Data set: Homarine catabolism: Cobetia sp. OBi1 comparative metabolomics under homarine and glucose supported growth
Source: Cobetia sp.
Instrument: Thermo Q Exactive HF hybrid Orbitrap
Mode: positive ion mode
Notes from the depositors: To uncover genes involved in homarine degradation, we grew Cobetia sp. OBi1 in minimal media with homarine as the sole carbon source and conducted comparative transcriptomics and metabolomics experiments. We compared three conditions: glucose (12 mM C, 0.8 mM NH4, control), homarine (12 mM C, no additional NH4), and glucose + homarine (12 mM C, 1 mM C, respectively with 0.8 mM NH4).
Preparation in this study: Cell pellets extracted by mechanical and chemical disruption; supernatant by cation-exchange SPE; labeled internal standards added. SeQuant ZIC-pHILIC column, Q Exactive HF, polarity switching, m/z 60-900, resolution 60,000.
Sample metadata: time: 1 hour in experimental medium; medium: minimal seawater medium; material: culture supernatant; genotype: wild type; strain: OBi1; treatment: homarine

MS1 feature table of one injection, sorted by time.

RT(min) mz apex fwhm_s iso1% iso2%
4.04 240.105 6.1e4 8 - -
4.04 216.096 3.5e4 12 - -
4.04 310.069 3.4e4 5 - -
4.04 126.103 3.3e4 57 - -
4.04 226.054 3.1e4 102 - -
4.04 155.118 2.9e4 29 - -
4.04 185.173 2.1e4 7 - -
4.06 305.990 1.3e5 22 - -
4.06 499.188 8.7e4 72 - -
4.06 541.090 5.9e4 20 - -
4.06 126.046 5.8e4 28 - -
4.06 181.069 4.7e4 13 - -
4.06 150.103 3.8e4 21 - -
4.06 208.155 3.5e4 14 - -
4.06 515.161 2.7e4 13 - -
4.06 228.124 2.7e4 16 - -
4.07 306.984 1.3e5 21 - -
4.07 378.042 6.9e4 111 - -
4.07 136.022 5.9e4 35 - -
4.07 354.041 4.1e4 27 - -
4.07 273.127 2.2e4 10 - -
4.07 207.125 2.2e4 6 - -
4.09 339.182 8.5e4 34 - -
4.09 117.114 5.3e4 7 - -
4.09 270.055 4.0e4 16 - -
4.09 116.037 3.8e4 16 - -
4.09 127.062 2.5e4 24 - -
4.09 156.139 2.3e4 7 - -
4.09 216.033 2.2e4 7 - -
4.10 307.986 1.2e5 20 - -
4.10 358.202 7.0e4 112 - -
4.10 426.023 5.4e4 16 - -
4.10 104.037 4.0e4 162 - -
4.10 79.042 3.6e4 41 - -
4.10 123.682 3.2e4 18 - -
4.10 217.108 3.1e4 14 - -
4.10 294.207 2.8e4 9 - -
4.10 121.029 2.4e4 10 - -
4.10 270.148 1.9e4 10 - -
4.12 348.049 7.9e4 13 - -
4.12 324.973 6.1e4 24 - -
4.12 258.170 5.8e4 35 - -
4.12 158.166 5.2e4 14 - -
4.12 500.191 2.0e4 8 - -
4.13 268.059 8.8e4 15 - -
4.13 225.208 8.8e4 63 - -
4.13 120.058 6.9e4 10 - -
4.13 182.118 6.6e4 19 - -
4.13 65.027 3.7e4 74 - -
4.13 361.045 3.3e4 7 - -
4.15 202.098 1.9e5 166 - -
4.15 122.024 9.5e4 21 - -
4.15 283.981 5.4e4 30 - -
4.15 202.017 5.2e4 27 - -
4.15 246.243 4.0e4 86 - -
4.15 304.996 3.9e4 25 - -
4.15 232.155 2.9e4 11 - -
4.16 106.087 1.3e5 58 - -
4.16 308.984 5.9e4 20 - -
4.16 563.073 4.3e4 16 - -
4.16 278.066 3.5e4 51 - -
4.16 441.005 3.4e4 8 - -
4.16 230.093 3.2e4 44 - -
4.16 172.134 2.9e4 24 - -
4.16 213.160 2.2e4 4 - -
4.18 381.275 4.8e4 12 - -
4.18 329.149 2.9e4 18 - -
4.18 313.997 2.7e4 7 - -
4.18 109.102 2.5e4 5 - -
4.18 285.977 2.4e4 5 - -
4.18 68.050 2.2e4 12 - -
4.19 91.030 1.5e5 297 - -
4.19 125.037 1.1e5 23 - -
4.19 420.332 6.9e4 50 - -
4.19 279.125 5.3e4 66 - -
4.19 172.016 5.1e4 20 - -
4.19 390.060 4.8e4 11 - -
4.19 285.201 4.7e4 39 - -
4.19 88.291 3.8e4 9 - -
4.19 309.086 3.8e4 24 - -
4.19 120.058 3.6e4 13 - -
4.19 403.047 3.2e4 41 - -
4.19 437.044 3.2e4 7 - -
4.21 425.125 2.0e5 10 - -
4.21 365.987 1.7e5 19 25 39
4.21 309.984 6.0e4 16 - -
4.21 250.031 5.0e4 14 - -
4.21 326.208 4.8e4 13 - -
4.21 230.140 4.2e4 50 - -
4.21 299.164 3.6e4 11 - -
4.21 183.040 3.6e4 9 - -
4.21 138.103 3.4e4 15 - -
4.21 133.134 2.7e4 21 - -
4.21 425.411 2.6e4 8 - -
4.21 200.128 2.2e4 8 - -
4.21 123.991 1.9e4 15 - -
4.22 96.081 1.9e5 63 - -
4.22 327.206 1.3e5 36 - -
4.22 411.146 4.3e4 9 - -
4.22 419.021 3.8e4 32 - -
4.22 140.144 3.4e4 46 - -
4.22 186.197 3.2e4 9 - -
4.22 179.064 3.0e4 11 - -
4.24 180.109 6.9e4 24 - -
4.24 371.327 4.7e4 29 - -
4.24 135.097 4.6e4 28 - -
4.24 202.217 3.7e4 32 - -
4.24 275.278 3.3e4 37 - -
4.24 236.074 3.1e4 10 - -
4.24 189.114 3.0e4 6 - -
4.25 312.196 1.1e5 36 - -
4.25 241.111 1.1e5 165 - -
4.25 140.035 9.7e4 28 - -
4.25 117.114 7.2e4 13 - -
4.25 680.481 4.0e4 31 - -
4.25 301.159 3.8e4 6 - -
4.25 215.088 3.6e4 17 - -
4.25 88.119 3.3e4 4 - -
4.25 536.166 3.3e4 15 - -
4.25 242.955 2.7e4 10 - -
4.25 314.147 2.6e4 18 - -
4.25 173.093 2.4e4 7 - -
4.27 129.103 2.0e5 15 - -
4.27 115.087 1.6e5 15 - -
4.27 89.073 1.3e5 13 - -
4.27 153.074 5.7e4 28 - -
4.27 227.406 4.2e4 31 - -
4.27 136.051 4.0e4 22 - -
4.27 187.145 3.3e4 14 - -
4.27 84.058 3.0e4 23 - -
4.27 207.124 2.9e4 15 - -
4.27 102.067 2.6e4 7 - -
4.27 134.072 2.5e4 26 - -
4.27 273.127 2.2e4 5 - -
4.28 85.040 1.1e5 21 - -
4.28 107.967 8.1e4 12 - -
4.28 60.058 8.0e4 50 - -
4.28 299.044 4.9e4 55 - -
4.28 268.155 4.1e4 33 - -
4.28 164.137 2.8e4 36 - -
4.30 298.163 3.0e4 5 - -
4.30 84.082 2.7e4 7 - -
4.31 95.025 1.7e5 218 - -
4.31 300.159 6.6e4 39 - -
4.31 140.054 3.3e4 25 - -
4.31 318.301 2.1e4 13 - -
4.31 154.119 2.0e4 5 - -
4.33 521.359 4.7e4 21 - -
4.33 89.083 4.2e4 6 - -
4.33 189.135 3.6e4 16 - -
4.33 183.040 2.9e4 6 - -
4.33 235.914 2.2e4 7 - -
4.33 113.046 1.9e4 9 - -
4.33 215.045 1.9e4 6 - -
4.34 343.296 9.1e4 146 - -
4.34 384.157 4.9e4 12 - -
4.34 312.230 4.6e4 35 - -
4.34 167.045 4.6e4 22 - -
4.34 224.100 3.9e4 50 - -
4.34 399.110 3.8e4 41 - -
4.34 141.114 3.5e4 89 - -
4.34 208.170 3.3e4 12 - -
4.34 126.103 2.9e4 10 - -
4.34 145.080 2.8e4 43 - -
4.34 127.123 2.6e4 20 - -
4.34 117.066 2.6e4 31 - -
4.34 141.066 2.4e4 6 - -
4.34 126.078 2.3e4 14 - -
4.34 116.127 2.1e4 23 - -
4.36 277.200 1.5e5 151 - -
4.36 313.144 9.8e4 95 - -
4.36 150.086 4.3e4 28 - -
4.36 343.173 2.5e4 10 - -
4.36 165.991 2.5e4 7 - -
4.38 354.052 7.7e4 14 - -
4.38 243.207 2.3e4 9 - -
4.38 213.065 2.3e4 11 - -
4.38 406.056 2.2e4 8 - -
4.38 107.033 2.0e4 14 - -
4.39 181.102 7.9e4 48 - -
4.39 195.088 4.9e4 21 - -
4.39 384.404 4.4e4 36 - -
4.39 362.043 4.0e4 16 - -
4.39 143.082 3.3e4 39 - -
4.39 141.984 2.9e4 44 - -
4.39 103.087 2.8e4 41 - -
4.39 143.054 2.7e4 8 - -
4.39 185.165 2.7e4 6 - -
4.39 319.055 2.5e4 5 - -
4.39 202.181 2.2e4 20 - -
4.39 149.014 2.0e4 6 - -
4.41 105.045 6.7e4 6 - -
4.41 167.155 4.4e4 17 - -
4.41 164.092 3.3e4 34 - -
4.41 388.212 3.3e4 32 - -
4.41 128.082 3.3e4 29 - -
4.41 181.015 2.6e4 29 - -
4.42 152.082 3.5e4 41 - -
4.42 178.123 3.2e4 84 - -
4.42 286.118 3.2e4 33 - -
